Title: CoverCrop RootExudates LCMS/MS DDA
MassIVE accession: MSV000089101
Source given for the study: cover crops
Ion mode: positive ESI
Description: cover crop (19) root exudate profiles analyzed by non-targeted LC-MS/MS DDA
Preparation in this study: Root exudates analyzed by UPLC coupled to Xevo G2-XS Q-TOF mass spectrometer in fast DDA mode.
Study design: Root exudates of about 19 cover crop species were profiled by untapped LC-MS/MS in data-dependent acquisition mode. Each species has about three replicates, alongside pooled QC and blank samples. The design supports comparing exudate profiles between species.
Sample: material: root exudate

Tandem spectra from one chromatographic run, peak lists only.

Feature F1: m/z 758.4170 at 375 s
265.1508 [10] 377.2282 [7] 417.8935 [11] 441.0873 [7] 441.1522 [7] 443.2012 [8] 473.1322 [7] 501.0394 [9] 505.4622 [12] 538.8071 [10] 540.6469 [19] 613.3367 [11] 618.6417 [7] 625.7003 [7] 627.3380 [6] 645.2581 [6] 651.3863 [8] 658.2974 [6] 670.4318 [9] 709.7959 [7] 730.2990 [14] 758.4261 [999]

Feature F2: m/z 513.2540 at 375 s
99.0432 [327] 99.0520 [276] 149.0264 [999] 193.0216 [261] 204.0749 [283] 207.0624 [728] 207.0736 [451] 217.1578 [247] 229.0536 [392] 240.1714 [305] 266.1144 [254] 266.1240 [261] 333.1494 [240] 365.1300 [392] 455.2519 [356] 473.2219 [290] 478.1877 [240] 484.7481 [334] 495.1945 [290] 495.2887 [465] 495.3356 [363] 505.2530 [269]

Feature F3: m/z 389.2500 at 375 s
121.0682 [97] 125.0212 [40] 151.1186 [62] 161.1054 [137] 163.1227 [204] 163.1313 [128] 189.1005 [169] 207.1128 [198] 225.1228 [136] 245.2074 [334] 271.1849 [77] 289.1950 [202] 290.1732 [46] 290.2032 [53] 298.1274 [66] 307.2026 [999] 308.1855 [46] 308.2083 [251] 349.1792 [153] 354.2903 [57] 371.1831 [48] 389.2500 [309]

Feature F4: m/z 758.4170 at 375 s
283.8325 [17] 332.1716 [13] 412.1131 [14] 420.2189 [12] 421.0977 [13] 435.2292 [11] 448.2087 [12] 499.1141 [19] 501.0484 [18] 517.8661 [13] 521.1723 [15] 525.6927 [14] 529.2582 [11] 531.0975 [22] 535.7858 [21] 610.2337 [12] 611.1687 [11] 662.8118 [17] 718.2883 [12] 722.8817 [17] 740.4222 [25] 758.4220 [999]

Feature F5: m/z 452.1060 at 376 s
137.0631 [55] 148.0385 [186] 149.0256 [192] 174.0646 [64] 190.0709 [60] 206.0826 [805] 207.0610 [129] 207.0735 [150] 238.0684 [55] 265.1073 [999] 266.1140 [71] 266.1478 [59] 267.1227 [65] 275.2073 [53] 279.2147 [74] 287.0977 [72] 305.0898 [62] 321.1725 [70] 375.1602 [54] 393.1984 [85] 394.0947 [132] 398.4579 [70]

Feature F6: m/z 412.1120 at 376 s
130.0261 [116] 130.0347 [87] 143.0536 [32] 148.0401 [357] 149.0228 [999] 149.0296 [370] 150.0277 [82] 188.0729 [195] 189.0564 [586] 190.0545 [31] 206.0828 [102] 207.0672 [162] 297.0317 [49] 297.0435 [37] 336.0870 [520] 337.0835 [58] 337.1064 [34] 339.0792 [39] 339.0941 [53] 355.0801 [32]

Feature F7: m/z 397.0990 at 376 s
96.0864 [271] 112.1117 [725] 112.1208 [214] 125.0640 [161] 139.0840 [246] 149.0247 [999] 157.0494 [157] 173.0219 [389] 179.0058 [157] 231.0629 [385] 231.1007 [248] 242.0823 [165] 258.1532 [251] 283.1452 [181] 315.1460 [189] 315.1816 [226] 316.1273 [531] 318.2903 [196] 325.1561 [212] 336.1443 [157] 356.2025 [267] 357.1725 [244]

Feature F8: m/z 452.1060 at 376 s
84.0860 [50] 112.1146 [97] 146.1083 [53] 148.0395 [356] 149.0238 [157] 153.0571 [59] 189.0610 [90] 206.0826 [697] 207.0667 [426] 207.0839 [134] 209.0686 [61] 215.0528 [83] 265.1078 [999] 266.1057 [80] 266.1197 [68] 283.0588 [52] 287.0932 [54] 305.0985 [62] 391.2557 [93] 394.0899 [107] 394.1466 [59] 435.2239 [134]

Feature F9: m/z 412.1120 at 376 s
114.0959 [34] 121.0299 [44] 130.0287 [146] 130.0381 [40] 148.0401 [339] 149.0236 [999] 150.0272 [82] 166.0491 [35] 171.0461 [35] 188.0677 [112] 188.0785 [50] 189.0541 [410] 189.0641 [85] 206.0809 [104] 207.0678 [131] 297.0409 [45] 336.0849 [404] 336.0996 [108] 337.0790 [34] 337.0915 [130] 339.0881 [82]

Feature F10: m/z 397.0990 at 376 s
89.0651 [191] 112.1115 [230] 114.0904 [197] 145.0683 [241] 149.0214 [999] 149.0286 [551] 150.0280 [264] 173.0246 [213] 207.0637 [181] 208.1087 [238] 219.1456 [201] 231.0699 [320] 232.1091 [178] 246.1487 [234] 259.1375 [204] 270.1226 [208] 287.1137 [256] 309.2661 [201] 316.1412 [520] 356.2013 [186] 357.1946 [324] 365.1209 [230]

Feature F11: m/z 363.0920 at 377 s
112.1220 [206] 115.0538 [185] 133.1070 [235] 147.1080 [185] 149.0188 [333] 149.0249 [999] 149.0337 [574] 173.1041 [220] 189.0659 [336] 205.0995 [193] 206.0958 [189] 233.1453 [273] 241.0912 [269] 259.1190 [235] 269.0997 [281] 275.1197 [189] 281.1177 [315] 323.1153 [214] 325.2452 [197] 327.1663 [189] 345.1411 [290] 345.2224 [193]

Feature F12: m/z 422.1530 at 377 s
98.0237 [574] 116.0360 [156] 128.0699 [77] 149.0230 [999] 156.0656 [221] 159.0134 [132] 170.1235 [79] 174.0802 [165] 180.1047 [233] 198.1165 [221] 207.0671 [627] 207.0761 [167] 208.0636 [129] 238.1477 [247] 256.1528 [419] 256.1645 [597] 257.1596 [136] 265.1195 [69] 266.1165 [91] 322.7718 [74] 361.2388 [68] 422.1575 [100]
